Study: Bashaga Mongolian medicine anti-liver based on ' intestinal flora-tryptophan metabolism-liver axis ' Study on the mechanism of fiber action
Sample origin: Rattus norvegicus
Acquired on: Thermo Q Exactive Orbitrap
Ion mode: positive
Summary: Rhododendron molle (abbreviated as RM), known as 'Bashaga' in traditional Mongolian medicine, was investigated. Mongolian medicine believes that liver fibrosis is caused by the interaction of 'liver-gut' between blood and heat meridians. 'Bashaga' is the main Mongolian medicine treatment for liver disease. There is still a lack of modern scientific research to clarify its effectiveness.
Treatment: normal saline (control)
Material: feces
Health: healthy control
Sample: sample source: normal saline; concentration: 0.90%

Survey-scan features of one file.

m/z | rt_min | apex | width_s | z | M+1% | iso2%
284.124 | 2.69 | 4.1e5 | 19 | - | - | -
139.076 | 2.69 | 3.9e5 | 25 | - | - | -
236.128 | 2.69 | 3.5e5 | 25 | - | - | -
359.193 | 2.69 | 3.0e5 | 8 | - | - | -
131.930 | 2.69 | 2.8e5 | 23 | - | - | -
365.171 | 2.69 | 2.3e5 | 23 | - | - | -
149.060 | 2.73 | 1.9e6 | 8 | - | - | -
260.161 | 2.73 | 1.7e6 | 11 | - | - | -
255.134 | 2.73 | 1.7e6 | 27 | - | - | -
243.134 | 2.73 | 1.6e6 | 17 | - | - | -
103.055 | 2.73 | 1.3e6 | 6 | - | - | -
131.050 | 2.73 | 1.2e6 | 6 | - | - | -
343.187 | 2.73 | 1.2e6 | 23 | - | - | -
253.119 | 2.73 | 9.8e5 | 29 | - | - | -
338.171 | 2.73 | 9.8e5 | 8 | - | - | -
355.198 | 2.73 | 9.5e5 | 8 | - | - | -
276.135 | 2.73 | 8.9e5 | 13 | - | - | -
199.144 | 2.73 | 8.5e5 | 19 | - | - | -
332.218 | 2.73 | 8.3e5 | 6 | - | - | -
350.172 | 2.73 | 6.9e5 | 10 | - | - | -
178.991 | 2.73 | 6.5e5 | 76 | - | - | -
329.182 | 2.73 | 6.1e5 | 13 | - | - | -
214.108 | 2.73 | 6.0e5 | 27 | - | - | -
199.976 | 2.73 | 5.7e5 | 42 | - | - | -
355.150 | 2.73 | 5.6e5 | 13 | - | - | -
164.107 | 2.73 | 5.3e5 | 8 | - | - | -
258.134 | 2.73 | 5.1e5 | 23 | - | - | -
213.160 | 2.73 | 5.0e5 | 13 | - | - | -
221.092 | 2.73 | 4.7e5 | 19 | - | - | -
180.066 | 2.73 | 4.1e5 | 17 | - | - | -
358.197 | 2.73 | 4.0e5 | 29 | - | - | -
117.960 | 2.73 | 3.9e5 | 44 | - | - | -
294.134 | 2.73 | 3.8e5 | 15 | - | - | -
326.207 | 2.73 | 3.8e5 | 40 | - | - | -
260.113 | 2.73 | 3.7e5 | 21 | - | - | -
235.108 | 2.73 | 3.4e5 | 25 | - | - | -
285.156 | 2.73 | 3.4e5 | 13 | - | - | -
209.093 | 2.73 | 2.9e5 | 36 | - | - | -
379.187 | 2.73 | 2.7e5 | 15 | - | - | -
203.139 | 2.76 | 2.1e6 | 11 | - | - | -
116.071 | 2.76 | 1.3e6 | 38 | - | - | -
216.123 | 2.76 | 1.2e6 | 25 | - | - | -
148.112 | 2.76 | 1.1e6 | 8 | - | - | -
202.108 | 2.76 | 1.1e6 | 15 | - | - | -
154.050 | 2.76 | 1.0e6 | 15 | - | - | -
218.093 | 2.76 | 1.0e6 | 11 | - | - | -
362.171 | 2.76 | 8.5e5 | 6 | - | - | -
184.097 | 2.76 | 8.3e5 | 19 | - | - | -
511.292 | 2.76 | 8.1e5 | 8 | - | - | -
115.965 | 2.76 | 8.0e5 | 54 | - | - | -
219.113 | 2.76 | 7.8e5 | 13 | - | - | -
242.150 | 2.76 | 7.5e5 | 8 | - | - | -
244.101 | 2.76 | 7.5e5 | 8 | - | - | -
143.118 | 2.76 | 6.3e5 | 11 | - | - | -
299.171 | 2.76 | 6.0e5 | 8 | - | - | -
301.176 | 2.76 | 5.3e5 | 19 | - | - | -
307.166 | 2.76 | 4.5e5 | 29 | - | - | -
366.166 | 2.76 | 4.2e5 | 25 | - | - | -
315.192 | 2.76 | 4.2e5 | 17 | - | - | -
362.208 | 2.76 | 3.9e5 | 8 | - | - | -
307.129 | 2.76 | 3.6e5 | 27 | - | - | -
389.203 | 2.76 | 3.5e5 | 25 | - | - | -
318.145 | 2.76 | 3.2e5 | 13 | - | - | -
371.145 | 2.76 | 2.4e5 | 17 | - | - | -
339.192 | 2.80 | 9.9e5 | 15 | - | - | -
255.171 | 2.80 | 5.5e5 | 17 | - | - | -
280.155 | 2.80 | 5.5e5 | 21 | - | - | -
340.187 | 2.80 | 4.7e5 | 34 | - | - | -
140.071 | 2.80 | 4.7e5 | 32 | - | - | -
292.130 | 2.80 | 4.2e5 | 13 | - | - | -
183.077 | 2.80 | 3.6e5 | 15 | - | - | -
246.124 | 2.80 | 3.5e5 | 17 | - | - | -
380.182 | 2.80 | 2.7e5 | 17 | - | - | -
254.103 | 2.83 | 2.0e6 | 11 | - | - | -
304.187 | 2.83 | 9.3e5 | 11 | - | - | -
290.171 | 2.83 | 5.5e5 | 23 | - | - | -
374.229 | 2.83 | 4.5e5 | 8 | - | - | -
324.217 | 2.87 | 2.1e6 | 8 | - | - | -
313.140 | 2.87 | 1.1e6 | 11 | - | - | -
158.027 | 2.87 | 1.0e6 | 6 | - | - | -
381.228 | 2.87 | 9.6e5 | 11 | 1 | 19 | -
319.152 | 2.87 | 9.1e5 | 6 | - | - | -
110.522 | 2.87 | 8.9e5 | 17 | - | - | -
230.049 | 2.87 | 8.7e5 | 8 | - | - | -
233.129 | 2.87 | 8.3e5 | 15 | - | - | -
314.208 | 2.87 | 8.2e5 | 13 | - | - | -
305.150 | 2.87 | 7.8e5 | 19 | - | - | -
327.192 | 2.87 | 7.3e5 | 25 | - | - | -
293.150 | 2.87 | 6.9e5 | 25 | - | - | -
174.149 | 2.87 | 6.2e5 | 19 | - | - | -
287.070 | 2.87 | 5.7e5 | 8 | - | - | -
264.160 | 2.87 | 5.0e5 | 15 | - | - | -
363.192 | 2.87 | 4.8e5 | 19 | - | - | -
280.130 | 2.87 | 4.5e5 | 23 | - | - | -
281.186 | 2.87 | 4.5e5 | 17 | - | - | -
291.134 | 2.87 | 4.4e5 | 21 | - | - | -
222.113 | 2.87 | 4.2e5 | 32 | - | - | -
357.214 | 2.87 | 3.9e5 | 8 | - | - | -
252.160 | 2.87 | 3.9e5 | 8 | - | - | -
274.176 | 2.87 | 3.8e5 | 21 | - | - | -
192.102 | 2.87 | 3.0e5 | 27 | - | - | -
250.144 | 2.87 | 3.0e5 | 11 | - | - | -
198.113 | 2.90 | 2.1e6 | 19 | - | - | -
328.224 | 2.90 | 9.7e5 | 8 | - | - | -
305.171 | 2.90 | 9.5e5 | 8 | - | - | -
245.161 | 2.90 | 8.4e5 | 11 | - | - | -
285.181 | 2.90 | 7.7e5 | 11 | - | - | -
235.144 | 2.90 | 6.8e5 | 25 | - | - | -
288.181 | 2.90 | 6.7e5 | 11 | - | - | -
249.123 | 2.90 | 6.3e5 | 13 | - | - | -
114.965 | 2.90 | 6.1e5 | 52 | - | - | -
328.187 | 2.90 | 5.5e5 | 13 | - | - | -
351.192 | 2.90 | 5.5e5 | 19 | - | - | -
187.108 | 2.90 | 5.4e5 | 8 | - | - | -
130.065 | 2.90 | 4.9e5 | 17 | - | - | -
366.203 | 2.90 | 4.6e5 | 27 | - | - | -
183.102 | 2.90 | 4.4e5 | 25 | - | - | -
251.103 | 2.90 | 4.4e5 | 8 | - | - | -
344.182 | 2.90 | 4.2e5 | 27 | - | - | -
222.149 | 2.90 | 3.7e5 | 15 | - | - | -
324.156 | 2.90 | 3.2e5 | 29 | - | - | -
192.066 | 2.90 | 3.1e5 | 8 | - | - | -
296.197 | 2.90 | 3.0e5 | 13 | - | - | -
367.151 | 2.90 | 3.0e5 | 11 | - | - | -
183.989 | 2.90 | 2.7e5 | 42 | - | - | -
368.218 | 2.90 | 2.5e5 | 19 | - | - | -
282.171 | 2.90 | 2.2e5 | 13 | - | - | -
190.134 | 2.94 | 2.2e6 | 9 | - | - | -
248.150 | 2.94 | 1.8e6 | 8 | - | - | -
260.103 | 2.94 | 1.2e6 | 9 | - | - | -
115.076 | 2.94 | 9.7e5 | 9 | - | - | -
134.097 | 2.94 | 8.6e5 | 15 | - | - | -
265.082 | 2.94 | 7.0e5 | 9 | - | - | -
311.197 | 2.94 | 6.4e5 | 19 | - | - | -
278.114 | 2.94 | 5.8e5 | 9 | - | - | -
303.135 | 2.94 | 4.9e5 | 13 | - | - | -
296.186 | 2.94 | 4.6e5 | 13 | - | - | -
316.187 | 2.94 | 4.3e5 | 13 | - | - | -
337.140 | 2.94 | 4.3e5 | 27 | - | - | -
338.208 | 2.94 | 4.1e5 | 8 | - | - | -
324.192 | 2.94 | 3.8e5 | 48 | - | - | -
277.156 | 2.94 | 3.7e5 | 23 | - | - | -
338.197 | 2.94 | 3.7e5 | 21 | - | - | -
352.187 | 2.94 | 3.6e5 | 29 | - | - | -
287.139 | 2.94 | 3.4e5 | 17 | - | - | -
227.176 | 2.94 | 3.4e5 | 15 | - | - | -
291.171 | 2.94 | 2.7e5 | 15 | - | - | -
326.233 | 2.94 | 2.6e5 | 8 | - | - | -
392.218 | 2.94 | 2.6e5 | 21 | - | - | -
348.192 | 2.94 | 2.5e5 | 17 | - | - | -
396.213 | 2.94 | 1.8e5 | 15 | - | - | -
152.995 | 2.97 | 1.9e6 | 57 | - | - | -
165.983 | 2.97 | 1.7e6 | 57 | - | - | -
171.993 | 2.97 | 1.7e6 | 46 | - | - | -
249.160 | 2.97 | 1.6e6 | 15 | - | - | -
288.192 | 2.97 | 1.2e6 | 9 | - | - | -
273.181 | 2.97 | 9.9e5 | 6 | - | - | -
321.181 | 2.97 | 9.4e5 | 11 | - | - | -
266.176 | 2.97 | 8.6e5 | 13 | - | - | -
321.145 | 2.97 | 8.1e5 | 13 | - | - | -
267.171 | 2.97 | 7.2e5 | 29 | - | - | -
172.957 | 2.97 | 7.2e5 | 27 | - | - | -
337.176 | 2.97 | 6.9e5 | 29 | - | - | -
155.991 | 2.97 | 6.1e5 | 53 | - | - | -
280.082 | 2.97 | 5.2e5 | 11 | - | - | -
259.144 | 2.97 | 5.1e5 | 8 | - | - | -
156.102 | 2.97 | 5.1e5 | 25 | - | - | -
277.119 | 2.97 | 5.0e5 | 27 | - | - | -
334.176 | 2.97 | 3.7e5 | 19 | - | - | -
250.202 | 2.97 | 3.7e5 | 13 | - | - | -
167.999 | 2.97 | 3.5e5 | 50 | - | - | -
225.160 | 2.97 | 3.4e5 | 9 | - | - | -
246.171 | 2.97 | 3.1e5 | 11 | - | - | -
306.146 | 2.97 | 2.8e5 | 9 | - | - | -
174.954 | 2.97 | 2.3e5 | 13 | - | - | -
333.181 | 3.01 | 1.3e6 | 15 | - | - | -
193.159 | 3.01 | 3.2e5 | 36 | - | - | -
286.144 | 3.04 | 1.7e6 | 8 | - | - | -
349.176 | 3.04 | 1.4e6 | 15 | - | - | -
228.113 | 3.04 | 1.2e6 | 8 | - | - | -
377.146 | 3.04 | 1.1e6 | 8 | - | - | -
247.108 | 3.04 | 8.2e5 | 11 | - | - | -
285.124 | 3.04 | 7.6e5 | 13 | - | - | -
261.124 | 3.04 | 4.5e5 | 19 | - | - | -
307.985 | 3.08 | 2.0e6 | 8 | - | - | -
211.108 | 3.08 | 1.5e6 | 10 | - | - | -
391.187 | 3.08 | 1.5e6 | 13 | - | - | -
217.097 | 3.08 | 1.3e6 | 8 | - | - | -
165.055 | 3.08 | 1.1e6 | 8 | - | - | -
349.012 | 3.08 | 1.1e6 | 6 | - | - | -
161.047 | 3.08 | 1.1e6 | 8 | - | - | -
251.176 | 3.08 | 1.0e6 | 15 | - | - | -
493.281 | 3.08 | 1.0e6 | 8 | - | - | -
315.167 | 3.08 | 1.0e6 | 15 | - | - | -
359.229 | 3.08 | 9.8e5 | 10 | - | - | -
485.229 | 3.08 | 8.6e5 | 6 | - | - | -
330.239 | 3.08 | 8.5e5 | 8 | - | - | -
343.025 | 3.08 | 8.2e5 | 8 | - | - | -
262.119 | 3.08 | 8.0e5 | 10 | - | - | -
373.245 | 3.08 | 8.0e5 | 8 | - | - | -
286.177 | 3.08 | 8.0e5 | 10 | - | - | -
302.150 | 3.08 | 7.8e5 | 8 | - | - | -
173.540 | 3.08 | 7.0e5 | 8 | - | - | -
229.098 | 3.08 | 6.7e5 | 8 | - | - | -
498.281 | 3.08 | 6.6e5 | 13 | - | - | -
247.144 | 3.08 | 6.5e5 | 19 | - | - | -
355.223 | 3.08 | 6.4e5 | 10 | - | - | -
308.186 | 3.08 | 5.7e5 | 13 | - | - | -
236.165 | 3.08 | 5.2e5 | 13 | - | - | -
312.192 | 3.08 | 4.4e5 | 17 | - | - | -
342.239 | 3.08 | 4.1e5 | 15 | - | - | -
211.170 | 3.08 | 4.1e5 | 17 | - | - | -
407.201 | 3.08 | 4.1e5 | 8 | - | - | -
333.145 | 3.08 | 3.7e5 | 27 | - | - | -
241.107 | 3.08 | 3.4e5 | 29 | - | - | -
322.176 | 3.08 | 3.1e5 | 27 | - | - | -
229.180 | 3.08 | 2.8e5 | 13 | - | - | -
394.198 | 3.08 | 2.7e5 | 19 | - | - | -
425.265 | 3.08 | 2.3e5 | 17 | - | - | -
248.140 | 3.11 | 2.1e6 | 10 | - | - | -
114.092 | 3.11 | 1.7e6 | 8 | - | - | -
158.097 | 3.11 | 1.7e6 | 6 | - | - | -
429.297 | 3.11 | 1.5e6 | 17 | 1 | 26 | -
344.034 | 3.11 | 1.3e6 | 8 | - | - | -
285.181 | 3.11 | 1.1e6 | 10 | - | - | -
332.218 | 3.11 | 1.1e6 | 10 | - | - | -
248.165 | 3.11 | 1.1e6 | 8 | - | - | -
148.039 | 3.11 | 1.1e6 | 8 | - | - | -
302.208 | 3.11 | 1.0e6 | 10 | - | - | -
214.087 | 3.11 | 9.7e5 | 6 | - | - | -
161.012 | 3.11 | 9.6e5 | 8 | - | - | -
342.203 | 3.11 | 9.1e5 | 10 | - | - | -
144.045 | 3.11 | 9.0e5 | 8 | - | - | -
323.197 | 3.11 | 8.4e5 | 10 | - | - | -
405.807 | 3.11 | 8.0e5 | 8 | - | - | -
268.166 | 3.11 | 7.9e5 | 13 | - | - | -
212.128 | 3.11 | 7.5e5 | 13 | - | - | -
316.212 | 3.11 | 7.2e5 | 13 | - | - | -
288.171 | 3.11 | 6.9e5 | 8 | - | - | -
289.119 | 3.11 | 5.9e5 | 10 | - | - | -
316.223 | 3.11 | 5.9e5 | 13 | - | - | -
346.234 | 3.11 | 5.9e5 | 8 | - | - | -
313.163 | 3.11 | 5.8e5 | 10 | - | - | -
211.144 | 3.11 | 5.7e5 | 8 | - | - | -
261.086 | 3.11 | 5.5e5 | 10 | - | - | -
320.186 | 3.11 | 4.3e5 | 17 | - | - | -
289.155 | 3.11 | 4.1e5 | 17 | - | - | -
362.208 | 3.11 | 3.9e5 | 10 | - | - | -
240.033 | 3.11 | 3.6e5 | 8 | - | - | -
301.086 | 3.11 | 3.6e5 | 15 | - | - | -
345.145 | 3.11 | 3.3e5 | 8 | - | - | -
356.218 | 3.11 | 3.0e5 | 27 | - | - | -
345.098 | 3.11 | 2.9e5 | 8 | - | - | -
292.166 | 3.11 | 2.6e5 | 13 | - | - | -
222.076 | 3.15 | 2.1e6 | 8 | - | - | -
354.145 | 3.15 | 1.3e6 | 8 | - | - | -
225.149 | 3.15 | 1.3e6 | 13 | - | - | -
207.138 | 3.15 | 1.3e6 | 10 | - | - | -
131.157 | 3.15 | 1.1e6 | 8 | - | - | -
161.133 | 3.15 | 6.8e5 | 13 | - | - | -
381.191 | 3.15 | 6.6e5 | 8 | - | - | -
263.176 | 3.15 | 4.0e5 | 8 | - | - | -
155.071 | 3.15 | 2.7e5 | 38 | - | - | -
299.128 | 3.15 | 2.1e5 | 13 | - | - | -
232.191 | 3.18 | 1.3e6 | 10 | - | - | -
315.123 | 3.18 | 1.2e6 | 8 | - | - | -
297.113 | 3.18 | 1.0e6 | 8 | - | - | -
363.217 | 3.18 | 9.2e5 | 10 | - | - | -
178.050 | 3.18 | 8.5e5 | 15 | - | - | -
336.192 | 3.18 | 6.3e5 | 21 | - | - | -
380.218 | 3.18 | 6.0e5 | 15 | - | - | -
375.192 | 3.18 | 5.3e5 | 17 | - | - | -
308.222 | 3.18 | 5.1e5 | 8 | - | - | -
166.991 | 3.18 | 4.5e5 | 63 | - | - | -
260.186 | 3.18 | 4.4e5 | 10 | - | - | -
234.149 | 3.18 | 4.1e5 | 19 | - | - | -
350.208 | 3.18 | 2.5e5 | 15 | - | - | -
261.160 | 3.18 | 2.3e5 | 10 | - | - | -
243.123 | 3.22 | 1.3e6 | 19 | - | - | -
217.159 | 3.22 | 1.0e6 | 8 | - | - | -
313.118 | 3.22 | 9.4e5 | 8 | - | - | -
409.270 | 3.22 | 6.8e5 | 23 | - | - | -
283.116 | 3.22 | 6.5e5 | 6 | - | - | -
269.137 | 3.22 | 6.4e5 | 13 | - | - | -
271.154 | 3.22 | 4.5e5 | 31 | - | - | -
125.060 | 3.22 | 3.5e5 | 29 | - | - | -
433.328 | 3.22 | 3.3e5 | 31 | - | - | -
267.121 | 3.25 | 2.1e6 | 13 | - | - | -
411.286 | 3.25 | 1.9e6 | 21 | 1 | 28 | -
181.123 | 3.25 | 1.7e6 | 10 | - | - | -
144.175 | 3.25 | 1.5e6 | 8 | - | - | -
149.133 | 3.25 | 1.2e6 | 8 | - | - | -
131.086 | 3.25 | 1.1e6 | 15 | - | - | -
145.101 | 3.25 | 9.0e5 | 36 | - | - | -
173.133 | 3.25 | 6.3e5 | 15 | - | - | -
482.287 | 3.25 | 5.5e5 | 19 | - | - | -
138.996 | 3.25 | 5.2e5 | 76 | - | - | -
107.086 | 3.25 | 4.9e5 | 13 | - | - | -
318.182 | 3.25 | 4.7e5 | 13 | - | - | -
181.086 | 3.25 | 4.4e5 | 19 | - | - | -
109.102 | 3.25 | 4.4e5 | 15 | - | - | -
151.076 | 3.25 | 4.0e5 | 53 | - | - | -
150.027 | 3.25 | 3.7e5 | 51 | - | - | -
273.221 | 3.25 | 3.3e5 | 15 | - | - | -
249.112 | 3.25 | 2.5e5 | 44 | - | - | -
129.070 | 3.25 | 2.4e5 | 36 | - | - | -
373.259 | 3.25 | 2.3e5 | 21 | - | - | -
484.302 | 3.29 | 1.7e6 | 10 | 1 | 29 | -
252.160 | 3.29 | 1.3e6 | 10 | - | - | -
466.292 | 3.29 | 1.2e6 | 13 | - | - | -
150.059 | 3.29 | 1.1e6 | 8 | - | - | -
149.096 | 3.29 | 1.0e6 | 13 | - | - | -
475.340 | 3.29 | 1.0e6 | 8 | - | - | -
385.221 | 3.29 | 9.9e5 | 13 | - | - | -
250.180 | 3.29 | 9.6e5 | 13 | - | - | -
167.107 | 3.29 | 7.5e5 | 17 | - | - | -
175.112 | 3.29 | 7.3e5 | 25 | - | - | -
417.157 | 3.29 | 7.1e5 | 6 | - | - | -
223.133 | 3.29 | 6.7e5 | 32 | - | - | -
241.144 | 3.29 | 6.3e5 | 10 | - | - | -
378.239 | 3.29 | 6.3e5 | 8 | - | - | -
405.226 | 3.29 | 5.1e5 | 10 | - | - | -
191.143 | 3.29 | 4.3e5 | 44 | - | - | -
268.155 | 3.29 | 4.1e5 | 13 | - | - | -
358.270 | 3.29 | 4.0e5 | 8 | - | - | -
185.118 | 3.29 | 3.7e5 | 10 | - | - | -
153.091 | 3.29 | 3.5e5 | 79 | - | - | -
147.117 | 3.32 | 2.1e6 | 10 | - | - | -
164.523 | 3.32 | 1.9e6 | 8 | - | - | -
198.128 | 3.32 | 1.6e6 | 6 | - | - | -
202.123 | 3.32 | 1.4e6 | 6 | - | - | -
225.124 | 3.32 | 1.4e6 | 8 | - | - | -
324.090 | 3.32 | 1.2e6 | 8 | - | - | -
169.076 | 3.32 | 6.7e5 | 8 | - | - | -
165.128 | 3.32 | 6.3e5 | 6 | - | - | -
593.298 | 3.32 | 5.2e5 | 8 | - | - | -
266.176 | 3.32 | 4.6e5 | 8 | - | - | -
283.154 | 3.32 | 4.2e5 | 23 | - | - | -
459.345 | 3.32 | 3.9e5 | 15 | - | - | -
223.097 | 3.32 | 2.8e5 | 31 | - | - | -
107.050 | 3.32 | 2.6e5 | 34 | - | - | -
221.118 | 3.32 | 2.4e5 | 10 | - | - | -
115.055 | 3.32 | 2.3e5 | 10 | - | - | -
263.128 | 3.32 | 2.0e5 | 13 | - | - | -
338.069 | 3.36 | 2.2e6 | 6 | - | - | -
906.683 | 3.36 | 2.0e6 | 6 | - | - | -
302.565 | 3.36 | 1.8e6 | 6 | - | - | -
207.102 | 3.36 | 1.5e6 | 8 | - | - | -
119.086 | 3.36 | 1.4e6 | 19 | - | - | -
165.091 | 3.36 | 1.3e6 | 13 | - | - | -
287.012 | 3.36 | 1.2e6 | 8 | - | - | -
161.096 | 3.36 | 1.0e6 | 8 | - | - | -
209.154 | 3.36 | 1.0e6 | 23 | - | - | -
137.096 | 3.36 | 9.5e5 | 13 | - | - | -
266.139 | 3.36 | 8.9e5 | 13 | - | - | -
611.345 | 3.36 | 7.7e5 | 8 | - | - | -
151.112 | 3.36 | 7.2e5 | 19 | - | - | -
189.091 | 3.36 | 6.7e5 | 23 | - | - | -
260.222 | 3.36 | 6.6e5 | 13 | - | - | -
307.166 | 3.36 | 6.5e5 | 6 | - | - | -
163.148 | 3.36 | 5.9e5 | 13 | - | - | -
464.335 | 3.36 | 5.8e5 | 8 | - | - | -
208.097 | 3.36 | 5.7e5 | 10 | - | - | -
265.144 | 3.36 | 5.7e5 | 38 | - | - | -
227.164 | 3.36 | 5.4e5 | 17 | - | - | -
365.254 | 3.36 | 5.3e5 | 10 | - | - | -
117.070 | 3.36 | 4.2e5 | 36 | - | - | -
480.805 | 3.36 | 4.2e5 | 8 | - | - | -
197.118 | 3.36 | 3.2e5 | 19 | - | - | -
177.164 | 3.39 | 4.8e5 | 25 | - | - | -
265.191 | 3.39 | 3.4e5 | 17 | - | - | -
401.288 | 3.39 | 2.4e5 | 8 | - | - | -
249.149 | 3.43 | 2.1e6 | 13 | 1 | 16 | -
203.143 | 3.43 | 1.7e6 | 11 | - | - | -
159.117 | 3.43 | 1.2e6 | 23 | - | - | -
196.017 | 3.43 | 1.0e6 | 64 | - | - | -
379.306 | 3.43 | 6.8e5 | 13 | - | - | -
231.138 | 3.43 | 6.2e5 | 38 | - | - | -
205.159 | 3.43 | 5.3e5 | 30 | - | - | -
115.076 | 3.43 | 4.3e5 | 17 | - | - | -
167.982 | 3.43 | 2.1e5 | 17 | - | - | -
109.023 | 3.46 | 1.8e6 | 8 | - | - | -
191.082 | 3.46 | 1.6e6 | 8 | - | - | -
450.297 | 3.46 | 1.4e6 | 13 | - | - | -
394.280 | 3.46 | 1.2e6 | 11 | - | - | -
158.191 | 3.46 | 9.6e5 | 8 | - | - | -
390.285 | 3.46 | 8.1e5 | 11 | - | - | -
195.994 | 3.46 | 7.4e5 | 50 | - | - | -
131.534 | 3.46 | 7.0e5 | 32 | - | - | -
303.171 | 3.46 | 6.4e5 | 15 | - | - | -
346.259 | 3.46 | 5.5e5 | 15 | - | - | -
110.519 | 3.46 | 4.3e5 | 6 | - | - | -
193.050 | 3.46 | 3.5e5 | 8 | - | - | -
132.532 | 3.46 | 2.5e5 | 11 | - | - | -
363.238 | 3.46 | 2.3e5 | 10 | - | - | -
226.108 | 3.50 | 2.1e6 | 10 | - | - | -
349.238 | 3.50 | 1.6e6 | 36 | 1 | 24 | -
313.238 | 3.50 | 1.0e6 | 15 | - | - | -
349.259 | 3.50 | 9.2e5 | 13 | - | - | -
365.196 | 3.50 | 8.8e5 | 28 | - | - | -
